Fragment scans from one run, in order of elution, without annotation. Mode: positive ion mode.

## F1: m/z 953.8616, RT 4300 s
VS, 50-100% at m/z 563.6750	893.6671	935.0568	936.0942.
S, 15-50% at m/z 465.5021	492.5546	548.6482	572.5172	574.5774	577.5497	603.5825	654.6860	659.3909	671.6904	673.7807	695.5385	725.5261	825.7792	866.2223	891.8792	892.7679	894.6831	903.7937	911.9275	920.9535	936.8586	951.0538.
M, 4-15% at m/z 431.0028	462.5318	493.5078	549.4622	550.6799	618.9631	815.3679	819.3998	951.8691.

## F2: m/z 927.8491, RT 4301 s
VS, 50-100% at m/z 645.7455	910.0063.
S, 15-50% at m/z 365.2587	536.7128	549.5769	599.4553	617.7335	630.5470	632.1530	641.6572	658.6404	672.0197	689.5922	830.5654	871.9979	893.1370.
M, 4-15% at m/z 276.9166	359.3560	379.4150	424.3269	445.3600	520.3729	573.7911	589.6431	603.6298	615.8893	632.7935	659.8627	663.7072	667.5507	723.1556	842.7854	883.0481	907.9698.

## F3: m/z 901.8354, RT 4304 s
VS, 50-100% at m/z 617.5818	619.6490	645.7561.
S, 15-50% at m/z 459.7544	591.6821	603.4633	631.7740	843.7006	865.0055.
M, 4-15% at m/z 247.1912	291.3597	406.4398	492.4699	515.7173	519.6652	527.6089	530.5170	543.6848	557.7014	561.3922	572.2550	576.5779	590.6420	605.4867	614.8579	627.6959	631.1666	632.7482	633.8060	660.8375	679.8134	717.9176	732.8905	883.8311.
W, 0-4% at m/z 533.4641	564.4980.

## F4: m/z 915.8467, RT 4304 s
VS, 50-100% at m/z 184.0730.
S, 15-50% at m/z 95.0856	307.2962.
M, 4-15% at m/z 100.0675	104.0233	302.7745	304.1354	314.6600	587.7249	670.0648	820.9525.

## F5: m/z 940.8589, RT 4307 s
VS, 50-100% at m/z 923.9486.
S, 15-50% at m/z 880.7328	922.8752.
M, 4-15% at m/z 563.7219	591.6528	592.6987	593.6622	613.6046	627.6324	641.6786	655.5841	656.6488	659.6041.
W, 0-4% at m/z 387.1832	590.6529	681.6683	684.7858	842.8118.

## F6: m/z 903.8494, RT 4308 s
VS, 50-100% at m/z 604.6067.
S, 15-50% at m/z 603.6981	886.8557.
M, 4-15% at m/z 339.3648	575.5932	576.6359	591.6366	593.7297	602.7238	631.6674	709.2196	845.8970.
W, 0-4% at m/z 521.4852	560.7422	577.6513	579.4708	606.6997	748.5629	867.5603	868.8546.

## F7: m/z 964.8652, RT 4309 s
VS, 50-100% at m/z 311.3543	631.5867	656.6277	681.7129	683.6836	946.2667.
S, 15-50% at m/z 528.4810	559.8481	565.4332	599.5254	630.6099	639.5120	650.5995	653.5111	655.6023	680.5223	682.6535	684.6908	713.3125	737.9642	756.4874	791.7902	906.5315	947.0103	947.8960.
M, 4-15% at m/z 340.3974	560.6874	598.2496	603.5895	606.7059	620.7139	627.7299	707.7689	711.6926	894.0375	962.9534.

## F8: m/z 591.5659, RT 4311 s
VS, 50-100% at m/z 307.3086	308.3251	309.2605.
S, 15-50% at m/z 135.1307	137.1813	163.1284	177.1071	247.2455	253.2737	289.3249	291.2948	323.3852.
M, 4-15% at m/z 122.0897	149.1371	151.0947	165.0224	168.1638	191.2119	196.2015	206.1637	219.1868	220.1634	225.2043	235.2410	239.2552	267.2244	275.3290	281.2112	317.3296	324.2561	335.2505	345.3238	349.2994	457.3395	479.4991	515.6613.

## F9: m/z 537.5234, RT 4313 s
VS, 50-100% at m/z 225.1515	281.2281.
S, 15-50% at m/z 141.1207	155.1102	263.3293.
M, 4-15% at m/z 127.1058	183.1008	239.2305	257.2977	519.7271	520.3824.
W, 0-4% at m/z 151.1528	165.2168	309.3387	496.3414.

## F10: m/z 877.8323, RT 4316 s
VS, 50-100% at m/z 577.8564	578.5602	860.9236.
S, 15-50% at m/z 547.5618	579.7501	604.7073	605.6565	838.0851	859.7379.
M, 4-15% at m/z 565.8231	603.3931	801.1986.
W, 0-4% at m/z 282.1449.

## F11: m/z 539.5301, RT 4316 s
VS, 50-100% at m/z 141.1045	225.2824	263.3158	281.0829	298.1049.
S, 15-50% at m/z 124.0771	127.1077	137.0158	142.1873	155.1157	169.2186	226.2443	227.2442	240.2412	297.3659	299.2773	482.4944.
M, 4-15% at m/z 123.0155	138.0694	170.2204.

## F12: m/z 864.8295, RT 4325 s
VS, 50-100% at m/z 847.1926.
S, 15-50% at m/z 565.7274	577.6696	591.5447	619.6567	819.8998	848.0165.
M, 4-15% at m/z 233.1737	262.0895	294.3527	495.2821	536.5931	538.5412	551.6184	563.7363.
W, 0-4% at m/z 785.9828.

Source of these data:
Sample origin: Homo sapiens
Acquired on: LTQ Orbitrap Velos
Sample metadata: extract: MPLEx chloroform/methanol, organic phase (lipids); material: cultured lung cells, lipid extract; treatment: pandemic H1N1 influenza virus (Cal04); time: 36 h; method: lipidomics LC-MS/MS, positive mode, C18 column, LTQ Orbitrap Velos; strain: Calu-3
Data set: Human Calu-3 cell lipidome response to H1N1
